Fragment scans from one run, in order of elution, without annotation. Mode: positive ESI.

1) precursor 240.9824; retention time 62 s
135.926/5
138.924/5
162.974/100
163.977/12
164.970/5
179.966/5
180.983/12
223.943/6
231.045/5
236.973/7

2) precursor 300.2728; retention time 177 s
121.022/53
133.103/52
135.043/55
140.143/99
149.074/72
152.099/58
162.981/90
172.047/58
194.112/62
197.129/49
207.080/52
209.116/52
211.092/56
217.969/54
220.104/49
221.073/53
224.136/60
225.109/87
234.863/54
239.055/100
239.957/53
240.982/74
244.215/52
255.079/52
256.073/55
257.016/57
257.248/84
259.075/54
261.107/54
262.089/52
263.725/61
263.734/57
264.246/59
275.201/70
290.909/58
298.192/52

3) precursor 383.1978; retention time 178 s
137.063/3
144.071/4
153.050/4
162.061/3
163.114/4
179.107/4
181.082/3
192.076/3
195.095/5
199.045/3
221.117/3
223.092/14
251.115/4
265.097/4
277.135/5
290.146/3
295.114/4
301.172/5
303.182/4
306.139/4
307.093/5
308.161/3
319.151/6
327.168/3
331.191/4
335.151/3
337.162/16
338.163/9
345.167/4
347.181/4
363.171/6
365.189/12
366.200/4
370.744/3
381.186/49
383.203/100

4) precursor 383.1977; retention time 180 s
121.064/17
133.066/26
137.059/17
149.056/21
163.109/20
175.072/16
177.087/18
189.095/17
194.090/16
195.097/36
207.100/17
209.110/16
211.089/17
215.107/18
219.101/31
221.079/23
221.112/16
223.094/47
223.134/22
224.093/15
237.118/18
251.132/28
263.125/19
275.116/16
279.128/16
290.148/30
307.147/30
308.146/17
335.139/16
337.160/95
349.169/19
349.197/18
359.098/15
363.176/30
365.191/40
381.186/100

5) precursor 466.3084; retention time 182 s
107.095/10
133.105/15
135.117/10
159.930/10
163.145/9
169.098/11
172.120/10
187.108/10
189.125/10
195.067/11
209.130/21
212.143/9
213.158/9
223.100/10
235.083/10
250.151/9
288.923/9
315.120/13
319.241/16
328.999/10
337.256/34
338.259/14
360.219/9
401.127/10
409.135/11
412.285/100
413.286/38
414.285/19
430.296/64
431.304/24
432.296/18
436.113/10
445.188/11
446.192/12
448.302/14
464.196/10

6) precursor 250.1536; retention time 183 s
107.048/17
109.060/14
123.118/15
125.091/15
128.007/16
131.124/14
132.926/14
132.970/18
143.053/13
146.935/13
148.084/16
149.063/13
158.093/15
159.048/13
165.042/14
181.091/13
182.094/14
186.078/15
193.090/16
193.112/16
194.098/25
195.104/19
199.088/16
203.076/18
207.107/57
209.116/21
213.132/17
215.894/18
222.130/14
228.075/14
230.087/17
230.238/14
234.128/15
235.059/17
243.094/18
248.141/100

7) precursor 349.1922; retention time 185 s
109.064/7
111.080/11
115.059/8
127.080/8
135.087/9
167.112/7
169.013/12
169.090/9
171.060/7
181.104/7
185.092/9
193.087/9
195.103/10
205.137/9
207.175/7
219.078/9
223.115/8
233.141/8
241.133/8
241.164/12
249.035/9
251.185/10
273.146/8
285.194/8
294.152/7
298.175/9
305.071/10
310.929/7
312.211/7
313.173/15
317.176/8
329.174/9
330.178/7
331.185/8
332.303/9
347.184/100

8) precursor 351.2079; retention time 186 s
113.094/7
145.100/8
149.092/7
156.089/13
163.077/6
174.149/6
175.015/6
191.106/6
195.036/7
201.086/12
205.083/6
205.123/6
209.073/7
220.096/9
221.121/6
225.168/6
241.135/6
243.140/7
251.191/6
252.091/7
262.144/7
265.093/6
271.136/9
272.124/6
282.023/6
286.109/6
287.170/9
311.079/8
315.207/6
331.188/8
334.178/7
348.002/6
348.254/8
349.153/8
349.196/34
351.212/100

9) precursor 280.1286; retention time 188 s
113.063/24
121.027/18
125.138/22
129.069/17
133.031/23
145.062/17
173.148/23
175.081/21
175.110/17
184.133/19
193.070/18
196.075/18
197.082/19
204.112/18
205.134/19
208.228/27
210.090/50
218.098/17
219.140/20
224.111/21
225.058/19
225.144/20
232.117/18
234.130/40
237.110/21
242.068/19
243.054/21
245.149/19
247.126/24
250.126/18
252.137/100
257.055/21
261.114/22
261.928/21
262.121/26
277.104/18

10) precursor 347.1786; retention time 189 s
107.093/5
131.094/5
135.075/5
141.071/5
149.097/4
151.082/5
155.081/6
157.066/5
171.058/5
175.115/5
177.135/4
179.098/5
195.103/5
198.075/4
211.028/8
213.130/5
224.013/5
229.055/5
229.127/5
249.169/5
251.150/6
251.197/5
266.187/4
275.212/5
277.074/5
283.214/5
286.132/5
304.197/7
305.039/5
311.156/5
313.855/5
329.177/9
334.130/5
345.164/12
345.202/7
347.181/100

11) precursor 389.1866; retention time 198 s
96.089/14
125.100/14
155.037/16
159.047/14
166.061/14
193.080/14
195.103/15
196.066/14
203.107/16
209.208/15
233.140/14
238.050/15
247.132/17
262.157/18
273.110/15
274.084/16
275.131/17
285.144/30
291.195/19
291.227/46
300.199/21
303.118/19
304.122/21
305.026/14
309.208/25
317.131/17
328.086/13
328.198/16
329.237/16
331.195/19
333.163/16
343.158/21
344.151/14
345.162/34
371.190/31
387.179/100

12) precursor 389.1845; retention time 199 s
113.096/14
175.079/12
175.112/14
183.162/13
188.082/12
205.082/22
237.105/14
247.127/14
250.104/12
261.103/13
266.116/13
273.108/20
285.146/33
292.207/18
293.141/13
297.038/13
303.119/27
304.125/16
305.141/22
307.153/18
323.146/13
325.036/14
333.200/12
334.120/12
343.151/17
351.192/13
355.191/22
357.208/16
370.168/15
371.185/12
373.093/12
373.198/12
374.221/12
387.132/15
387.179/100
387.242/18

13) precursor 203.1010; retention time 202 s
51.024/38
105.072/42
107.046/36
110.970/56
117.070/43
119.081/38
121.103/40
128.034/46
128.983/37
133.968/41
136.047/37
138.048/41
141.074/41
143.050/39
151.085/41
157.053/61
157.076/41
158.063/36
158.977/45
159.951/42
160.081/41
161.042/46
161.952/37
162.056/41
162.972/72
164.067/36
165.073/46
168.062/43
169.109/44
174.054/63
174.076/36
180.013/36
180.984/100
182.083/38
187.029/49
191.079/50

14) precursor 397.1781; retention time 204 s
101.009/10
145.069/11
149.054/10
149.095/9
151.102/10
153.127/11
171.118/10
176.085/9
189.057/10
190.134/11
193.115/13
195.025/9
195.097/12
202.110/10
207.099/59
213.063/11
215.154/10
237.080/10
261.062/11
261.149/10
263.144/11
265.111/9
267.121/100
268.128/18
277.164/10
281.208/11
309.131/10
317.210/20
323.149/10
333.178/11
341.005/10
352.121/10
377.214/15
381.167/13
395.164/12
395.239/17

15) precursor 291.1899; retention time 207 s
95.050/7
101.067/8
105.073/15
111.050/8
119.085/11
131.085/11
132.090/7
137.098/10
143.082/10
145.103/10
147.081/13
151.113/14
155.106/8
156.065/8
159.115/10
162.107/9
163.112/17
165.080/7
195.134/9
209.133/7
211.107/8
218.166/10
228.183/8
229.075/9
237.160/8
245.186/9
252.053/9
253.067/7
255.175/20
271.167/16
273.183/52
274.191/18
275.201/13
289.138/9
289.178/16
291.193/100

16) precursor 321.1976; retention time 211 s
141.133/8
147.080/5
149.061/5
149.090/4
160.126/4
161.063/5
162.972/12
163.079/5
164.974/9
179.087/4
180.985/4
185.103/5
199.002/4
211.022/4
221.072/4
221.109/4
229.074/4
240.990/8
242.983/4
243.129/4
245.165/4
247.032/4
251.136/5
256.094/4
259.142/4
263.114/4
265.204/6
266.067/6
280.027/5
282.096/4
283.077/4
301.195/4
303.227/9
319.152/9
319.186/15
321.202/100

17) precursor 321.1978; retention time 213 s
107.091/4
113.098/4
143.083/3
145.014/4
145.105/4
151.116/4
161.100/3
162.974/6
166.965/4
180.980/8
181.083/4
184.117/4
197.099/3
207.097/6
216.945/4
240.984/19
241.047/4
242.982/7
244.085/4
246.057/4
249.145/4
256.146/4
267.117/4
277.180/4
282.310/4
288.048/4
293.103/4
296.103/4
301.219/5
303.058/4
303.200/5
319.091/4
319.152/6
319.187/22
319.241/6
321.202/100

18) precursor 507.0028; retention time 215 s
145.064/8
167.014/5
173.056/7
180.034/25
182.028/22
184.023/5
187.135/5
197.076/6
201.998/15
203.992/31
205.984/10
211.990/5
212.042/7
216.012/100
217.009/5
218.007/65
219.009/10
220.003/25
240.053/6
261.165/7
269.798/6
276.031/10
277.046/6
278.020/6
290.180/7
291.096/5
363.214/6
373.097/6
381.148/5
395.000/5
401.705/5
421.139/6
469.042/7
487.233/6
505.020/31
505.300/5

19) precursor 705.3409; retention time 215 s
70.063/4
109.098/4
135.073/4
137.061/4
166.097/8
167.106/5
168.008/4
184.003/5
189.051/5
191.106/4
203.070/4
207.099/81
208.099/7
211.062/11
221.113/7
229.074/10
237.071/5
247.087/4
247.126/6
259.085/5
261.147/5
267.137/4
319.157/6
324.932/4
339.181/4
346.141/4
347.180/7
363.147/6
363.180/6
363.320/6
365.193/100
366.198/21
381.161/6
405.111/4
581.569/5
703.346/4

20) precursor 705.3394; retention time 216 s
135.043/4
205.081/5
207.098/18
208.099/6
211.062/4
229.073/6
243.095/6
247.122/4
261.149/8
302.147/4
319.152/5
331.190/7
348.179/3
363.143/3
363.170/4
365.193/100
366.193/17
381.162/5
397.122/4

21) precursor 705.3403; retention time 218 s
135.037/5
137.058/3
185.063/4
186.202/3
193.044/3
205.083/6
207.098/23
207.851/3
208.101/10
211.066/7
223.070/7
229.073/5
237.079/5
241.075/6
249.123/3
261.144/9
267.087/4
274.074/5
277.116/4
295.137/6
302.140/4
305.106/8
319.153/18
320.157/9
331.188/18
332.185/3
347.182/8
363.144/13
364.143/4
365.192/100
366.197/24
367.195/7
381.168/5
424.232/3
617.314/4
703.336/3

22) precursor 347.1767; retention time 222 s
120.091/11
143.086/10
143.992/11
151.114/11
161.095/20
165.088/10
177.091/13
187.072/27
188.072/15
195.096/21
205.089/14
207.097/33
215.014/11
223.091/10
229.083/15
247.128/20
248.100/12
249.164/11
252.138/10
260.137/12
262.156/11
273.098/12
273.146/17
276.998/11
287.083/10
288.176/10
291.157/15
301.143/100
302.137/22
303.153/19
305.107/11
329.174/17
330.174/32
331.186/28
332.186/17
345.168/17

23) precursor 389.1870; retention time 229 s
107.088/11
151.036/10
157.059/7
175.072/12
187.075/9
188.077/8
190.100/12
191.067/88
199.073/29
205.085/31
206.092/16
215.101/11
219.101/11
227.107/14
228.104/8
231.099/88
232.100/20
245.114/36
246.121/13
247.129/9
257.113/9
285.144/26
286.145/8
291.126/10
301.107/9
303.119/12
325.138/19
326.148/12
337.180/7
343.152/100
344.157/13
345.164/10
355.187/21
357.196/9
387.138/7
389.192/44

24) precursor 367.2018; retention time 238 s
117.067/22
123.045/27
132.092/16
165.050/25
181.067/18
189.084/18
193.084/29
195.096/45
205.082/31
206.061/16
207.098/94
208.105/35
220.104/22
221.111/41
221.148/16
233.061/15
247.132/23
261.150/22
276.114/15
278.142/16
278.241/16
279.118/29
280.117/18
293.134/19
317.208/19
319.150/29
331.184/29
332.194/19
333.200/100
338.873/18
347.183/16
348.239/15
349.211/18
365.144/25
365.191/61
365.366/19

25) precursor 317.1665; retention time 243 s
111.015/34
132.087/28
137.091/43
143.092/45
145.097/28
148.124/34
161.101/33
162.973/34
164.084/27
170.109/42
173.147/31
179.143/29
199.110/28
201.124/31
208.954/30
214.133/28
216.110/31
219.128/28
220.926/27
225.125/36
232.108/34
239.160/40
240.985/46
243.072/27
243.134/42
255.136/36
273.034/33
281.191/44
289.216/50
289.956/33
298.075/32
299.201/66
301.225/28
305.205/27
315.197/78
315.212/100

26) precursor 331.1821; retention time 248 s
106.073/28
117.070/49
131.085/25
132.082/27
139.048/26
139.084/33
145.100/29
147.077/26
157.068/25
159.944/24
172.114/27
173.091/31
179.127/32
181.101/34
200.139/26
211.109/25
217.170/34
219.136/76
233.072/24
235.091/47
249.056/26
253.160/24
255.092/26
255.773/26
271.057/24
274.050/25
279.171/42
291.024/26
297.183/40
301.051/25
309.946/28
313.176/49
315.200/54
325.128/24
329.170/100
329.241/40

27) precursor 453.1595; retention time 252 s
158.960/58
168.064/67
171.033/59
175.988/65
189.133/86
199.029/65
209.107/86
227.054/57
232.927/61
234.077/62
247.095/64
250.164/58
251.084/100
259.111/72
285.143/93
287.940/67
299.048/57
304.160/67
312.908/70
314.872/74
315.158/59
348.993/67
351.016/57
354.388/58
373.170/71
374.081/57
377.249/75
381.191/62
391.176/72
391.223/55
394.268/62
395.981/83
407.181/58
408.158/55
415.294/61
418.240/61

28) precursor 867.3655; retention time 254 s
105.086/6
119.081/7
213.045/9
253.128/6
265.068/7
271.097/7
301.172/6
325.147/7
367.207/6
437.192/7
443.190/5
447.538/5
449.211/7
452.202/7
453.167/100
453.664/6
454.167/24
454.241/7
455.162/17
456.181/4
497.243/7
523.350/8
527.460/9
568.786/6
585.078/6
601.942/9
630.813/6
632.453/6
640.916/6
651.099/8
743.449/7
778.748/8

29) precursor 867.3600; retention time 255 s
225.147/5
226.960/7
297.192/5
326.400/6
336.842/6
353.163/5
374.023/7
376.927/6
433.369/8
437.185/8
438.207/6
447.318/5
451.250/5
453.168/100
454.171/34
455.172/23
456.079/6
456.151/5
457.270/5
564.890/6
565.751/5
570.809/6
596.903/5
662.740/6
672.330/6
675.461/5
682.785/5
687.871/6
689.871/7
696.963/6
702.797/5
713.140/5
783.120/5
795.286/7
819.258/5
831.759/5

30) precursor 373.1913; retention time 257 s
67.068/33
91.066/28
113.062/40
144.073/28
149.053/30
151.034/55
157.095/30
166.999/33
175.064/30
177.053/32
191.107/29
193.083/53
201.024/28
205.171/30
206.982/37
214.107/35
215.107/72
221.077/30
229.112/30
231.099/36
235.137/31
243.186/28
246.126/30
247.961/30
256.139/43
271.170/55
275.200/55
287.128/100
293.150/34
295.164/30
329.175/29
341.214/52
357.203/61
358.205/30
359.191/30
371.187/38

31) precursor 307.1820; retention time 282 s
101.005/10
107.047/17
108.048/8
129.062/12
131.080/13
147.075/9
161.134/12
165.131/10
176.083/9
187.112/11
188.157/8
190.142/8
192.106/10
195.099/9
205.083/10
206.128/100
207.100/28
208.111/10
217.083/18
218.086/8
223.118/8
238.111/19
246.125/8
247.075/8
247.130/34
248.200/14
258.934/8
268.061/9
273.175/8
273.221/11
273.876/8
279.082/10
287.153/10
288.162/9
293.205/10
305.169/14

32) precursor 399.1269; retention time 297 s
175.112/8
201.044/9
213.066/8
234.080/9
247.110/9
267.794/10
278.083/11
279.091/24
279.145/9
280.100/13
281.107/13
293.072/10
296.125/21
306.078/10
307.088/12
308.098/14
311.151/14
322.146/9
323.124/15
324.089/8
326.107/14
330.997/9
335.079/11
339.118/20
340.119/39
340.156/14
352.080/13
355.231/11
366.099/19
367.108/85
368.111/34
370.245/9
373.148/10
381.208/13
397.232/8
399.131/100

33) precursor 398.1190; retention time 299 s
149.087/10
215.098/10
229.196/9
248.093/9
250.157/10
266.957/12
269.111/8
272.829/8
278.082/13
279.088/48
280.098/25
281.100/12
296.130/8
298.103/10
308.089/28
314.140/9
319.188/19
319.892/10
323.116/19
324.088/27
325.101/12
327.926/9
334.070/19
335.080/9
335.118/12
336.090/9
338.098/21
339.113/26
340.049/13
340.119/47
353.084/11
355.145/19
366.093/20
367.106/100
368.108/38
380.121/9

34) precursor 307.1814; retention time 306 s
109.110/12
115.031/11
149.053/11
149.092/50
163.071/16
163.104/11
164.013/10
164.083/46
165.052/9
165.083/13
167.101/9
175.106/11
176.989/13
179.065/29
179.102/10
180.072/14
185.129/16
191.109/11
205.082/100
206.089/9
219.094/24
219.163/10
220.101/11
225.117/11
226.026/10
233.118/10
239.932/11
247.131/16
248.195/15
249.180/10
257.051/10
261.995/10
290.183/21
291.194/15
305.169/18
305.215/22

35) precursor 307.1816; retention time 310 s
121.099/11
125.096/17
126.124/10
135.085/12
140.140/10
147.121/10
149.094/27
165.078/9
179.065/58
180.067/10
182.151/12
185.142/11
198.084/10
205.083/100
206.092/11
207.101/15
211.946/9
213.046/12
219.100/30
225.076/17
229.119/11
247.125/11
247.174/9
248.201/11
249.182/23
250.955/10
251.731/10
253.158/12
263.051/11
268.962/10
273.186/18
290.182/25
305.136/9
305.152/12
305.176/17
305.206/23

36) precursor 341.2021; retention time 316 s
143.086/6
161.100/6
177.130/6
186.099/7
188.149/6
193.134/6
199.158/6
201.050/6
201.126/7
201.177/6
215.061/6
226.038/6
229.128/9
234.869/6
235.074/6
238.175/7
241.130/6
247.160/7
272.902/10
274.173/8
279.154/7
282.066/7
285.049/6
298.082/8
299.203/8
301.227/7
305.217/6
306.007/6
309.173/6
313.390/7
322.188/6
322.239/6
323.198/14
325.212/7
339.190/38
341.207/100

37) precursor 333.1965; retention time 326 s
111.048/7
131.005/8
137.059/7
143.114/6
149.099/7
150.134/6
153.985/6
154.057/6
159.035/6
161.095/10
161.140/7
164.046/7
165.052/11
165.087/9
166.096/7
173.051/6
175.078/6
199.121/6
205.118/9
205.164/6
215.102/7
216.124/6
229.131/7
245.117/15
245.158/7
246.159/100
247.164/16
257.108/15
258.116/7
263.127/7
264.125/11
278.154/14
293.134/6
313.172/14
314.187/13
331.186/33

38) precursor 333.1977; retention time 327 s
90.981/4
112.079/4
113.892/3
116.990/3
133.100/4
151.074/4
165.084/5
166.097/3
187.064/3
188.076/9
194.123/3
204.904/4
205.119/13
208.090/3
209.111/7
217.127/4
223.136/3
235.092/6
243.060/4
246.159/100
247.162/10
248.165/8
249.117/3
257.113/5
259.126/4
261.125/4
262.131/4
263.157/6
273.192/5
278.141/6
279.152/5
299.899/3
313.173/4
316.172/3
317.212/5
331.188/10

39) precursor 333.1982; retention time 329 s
166.092/3
205.119/8
207.096/6
209.112/3
246.158/100
247.161/12
257.109/4
263.159/3
278.148/4
287.159/4
315.197/4

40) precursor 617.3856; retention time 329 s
166.104/6
183.138/5
188.076/6
193.159/5
195.100/6
201.095/5
203.084/5
205.117/10
234.948/5
240.102/6
243.161/6
245.119/5
246.158/37
247.085/5
247.163/11
257.111/8
263.154/6
273.116/5
278.149/5
281.143/6
287.165/15
309.142/9
309.201/22
310.174/5
313.172/17
315.169/5
329.181/9
331.182/54
332.191/15
333.137/7
333.203/100
334.206/39
343.176/8
350.166/6
369.242/5
448.241/5

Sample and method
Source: Cyanobacteria
Acquired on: maXis
Preparation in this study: Cyanobacterial extracts fractionated in 96-well plates, analyzed by LC-ESI-qToF MS/MS on a maXis instrument.
Method: LC-ESI-qToF MS/MS, maXis
Title: Cyanobacteria
Accession: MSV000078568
